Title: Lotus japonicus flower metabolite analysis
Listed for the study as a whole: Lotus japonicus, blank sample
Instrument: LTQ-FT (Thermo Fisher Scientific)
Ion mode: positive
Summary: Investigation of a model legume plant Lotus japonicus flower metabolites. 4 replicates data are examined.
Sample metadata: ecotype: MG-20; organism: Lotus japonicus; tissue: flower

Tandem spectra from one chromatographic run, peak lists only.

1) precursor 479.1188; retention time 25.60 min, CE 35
317.1130  100%
318.1002  3%

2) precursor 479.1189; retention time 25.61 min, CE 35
317.0502  100%
318.2095  4%

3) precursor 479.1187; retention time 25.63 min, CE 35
317.0932  100%
318.0808  3%

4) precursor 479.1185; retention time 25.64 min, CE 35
317.1061  100%
318.1051  3%

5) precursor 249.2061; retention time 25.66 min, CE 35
101.0128  6%
114.9463  32%
117.1107  11%
173.0040  100%
174.0579  4%
175.0588  9%
230.1106  2%
231.0870  5%

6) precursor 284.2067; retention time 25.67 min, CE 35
133.0943  3%
239.1525  100%
240.2421  7%

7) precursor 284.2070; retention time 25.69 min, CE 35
133.0374  3%
239.1521  100%
240.1109  10%

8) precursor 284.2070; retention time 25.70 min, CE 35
132.9999  3%
239.1075  100%
240.1899  7%
267.0728  2%

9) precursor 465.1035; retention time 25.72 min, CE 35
303.1541  7%
333.1072  100%
334.0780  6%

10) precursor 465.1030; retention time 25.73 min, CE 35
303.0988  4%
333.1590  100%
334.2593  6%

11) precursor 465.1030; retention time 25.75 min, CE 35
333.1595  100%
334.1112  5%

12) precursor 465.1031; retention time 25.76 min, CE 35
333.1411  100%
334.0731  8%

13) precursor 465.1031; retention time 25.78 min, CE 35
333.1331  100%
334.0652  8%

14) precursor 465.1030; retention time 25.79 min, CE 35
333.0770  100%
334.0767  6%

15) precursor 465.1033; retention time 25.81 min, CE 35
333.1116  100%
334.1459  8%

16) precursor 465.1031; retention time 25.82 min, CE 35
333.0707  100%
334.1951  6%

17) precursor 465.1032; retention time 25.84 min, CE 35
333.0620  100%
334.1966  6%

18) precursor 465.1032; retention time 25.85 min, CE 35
333.0533  100%
334.1277  7%

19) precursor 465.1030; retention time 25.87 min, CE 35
333.1226  100%
334.0763  7%

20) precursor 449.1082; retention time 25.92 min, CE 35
287.0768  100%
288.1607  3%

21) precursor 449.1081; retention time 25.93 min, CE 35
287.0861  100%
288.1188  4%

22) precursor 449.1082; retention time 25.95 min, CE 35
287.1464  100%
288.2411  4%

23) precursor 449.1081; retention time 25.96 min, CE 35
287.0873  100%
288.1300  3%

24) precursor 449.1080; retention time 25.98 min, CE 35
287.1108  100%
288.1097  5%

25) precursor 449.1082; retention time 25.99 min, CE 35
287.0959  100%
288.0768  3%

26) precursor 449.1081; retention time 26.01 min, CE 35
287.1035  100%
288.0748  3%

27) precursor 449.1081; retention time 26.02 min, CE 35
287.0878  100%
288.1125  3%

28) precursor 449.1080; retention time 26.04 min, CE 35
287.0655  100%
288.2038  4%

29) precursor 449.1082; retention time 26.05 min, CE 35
287.1403  100%
288.1333  4%

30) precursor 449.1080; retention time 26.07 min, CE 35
287.0721  100%
288.0615  3%

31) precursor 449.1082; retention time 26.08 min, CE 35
287.0899  100%
288.1281  4%

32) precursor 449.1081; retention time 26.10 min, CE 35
287.0728  100%
288.0880  3%

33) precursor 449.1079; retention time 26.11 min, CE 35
287.1172  100%
288.1997  3%

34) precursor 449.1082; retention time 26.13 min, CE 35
287.1245  100%
288.1996  4%

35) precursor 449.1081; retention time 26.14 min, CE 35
287.1281  100%
288.1332  3%

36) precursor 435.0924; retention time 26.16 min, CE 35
303.1329  100%
304.2415  5%

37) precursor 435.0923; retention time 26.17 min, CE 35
303.0667  100%
304.1314  5%

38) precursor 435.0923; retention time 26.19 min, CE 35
303.0711  100%
304.0955  6%

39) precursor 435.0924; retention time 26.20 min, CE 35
303.1287  100%
304.1525  7%

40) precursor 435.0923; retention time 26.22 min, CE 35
303.0569  100%
304.0731  8%

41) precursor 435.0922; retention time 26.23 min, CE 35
303.0770  100%
304.0866  5%

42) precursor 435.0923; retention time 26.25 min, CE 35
303.1034  100%
304.1155  8%

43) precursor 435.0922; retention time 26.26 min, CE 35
303.1429  100%
304.2193  7%

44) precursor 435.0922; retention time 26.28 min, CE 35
303.1230  100%
304.2661  8%

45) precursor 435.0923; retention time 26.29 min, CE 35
303.0786  100%
304.2222  7%

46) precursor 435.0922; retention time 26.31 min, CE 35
303.0835  100%
304.1039  7%

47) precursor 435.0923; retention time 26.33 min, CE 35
303.0629  100%
304.1082  6%

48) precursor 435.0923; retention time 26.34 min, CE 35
303.0897  100%
304.2041  8%

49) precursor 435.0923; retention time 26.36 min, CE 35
303.0578  100%
304.0888  7%

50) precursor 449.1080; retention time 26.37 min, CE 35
287.0591  100%
288.1002  2%

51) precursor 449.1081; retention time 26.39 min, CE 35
287.0613  100%
288.1589  3%

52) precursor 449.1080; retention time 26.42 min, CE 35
287.0847  100%
288.1017  2%

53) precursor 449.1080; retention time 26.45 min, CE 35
287.0342  100%
288.1931  3%

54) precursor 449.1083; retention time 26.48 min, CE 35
287.0442  100%
288.1231  2%

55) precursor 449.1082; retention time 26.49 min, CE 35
287.0789  100%
288.1620  2%

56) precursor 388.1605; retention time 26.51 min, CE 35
126.9738  14%
145.0794  4%
189.0724  9%
201.1989  3%
213.1795  27%
214.1370  3%
230.1738  3%
231.0458  74%
232.0559  6%
248.1976  9%
249.0979  28%
250.0799  2%
266.1072  6%
317.0864  11%
318.2572  3%
334.9408  100%
336.0802  14%
352.2244  3%
352.9245  20%
353.7614  3%
371.1714  10%

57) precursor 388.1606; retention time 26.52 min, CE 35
127.0958  11%
145.1126  3%
189.1065  7%
201.2005  3%
213.1013  27%
214.1271  4%
231.0340  69%
232.0301  6%
248.3140  11%
249.0397  20%
266.0500  5%
275.0945  2%
317.0819  8%
318.0888  2%
335.0266  100%
336.0203  18%
353.0531  16%
354.1478  2%
371.2128  10%

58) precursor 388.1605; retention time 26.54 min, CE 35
127.0797  14%
145.0347  5%
189.0673  9%
201.0538  2%
213.1690  31%
214.0481  3%
230.9650  69%
232.0892  5%
248.0474  7%
248.9159  25%
250.0386  2%
266.0892  5%
317.0923  15%
318.0823  3%
334.9435  100%
335.9516  13%
352.3173  5%
352.9216  16%
353.8622  3%
371.1638  10%

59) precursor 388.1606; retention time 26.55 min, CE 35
127.0262  12%
145.0874  4%
189.1056  11%
201.2337  3%
213.1105  24%
214.1445  5%
230.9865  72%
232.0528  7%
248.2389  6%
248.9241  29%
266.0141  7%
317.0880  12%
334.9747  100%
335.9781  13%
352.1640  2%
352.9885  21%
371.1655  15%

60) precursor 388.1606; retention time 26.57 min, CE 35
127.0331  11%
144.9272  4%
188.9999  9%
201.1416  2%
213.1029  33%
214.2331  2%
231.0146  69%
232.0886  8%
249.1672  19%
250.1412  2%
266.0118  6%
317.1907  12%
318.1562  2%
334.9746  100%
336.1177  16%
352.1948  3%
353.0056  19%
371.0898  14%
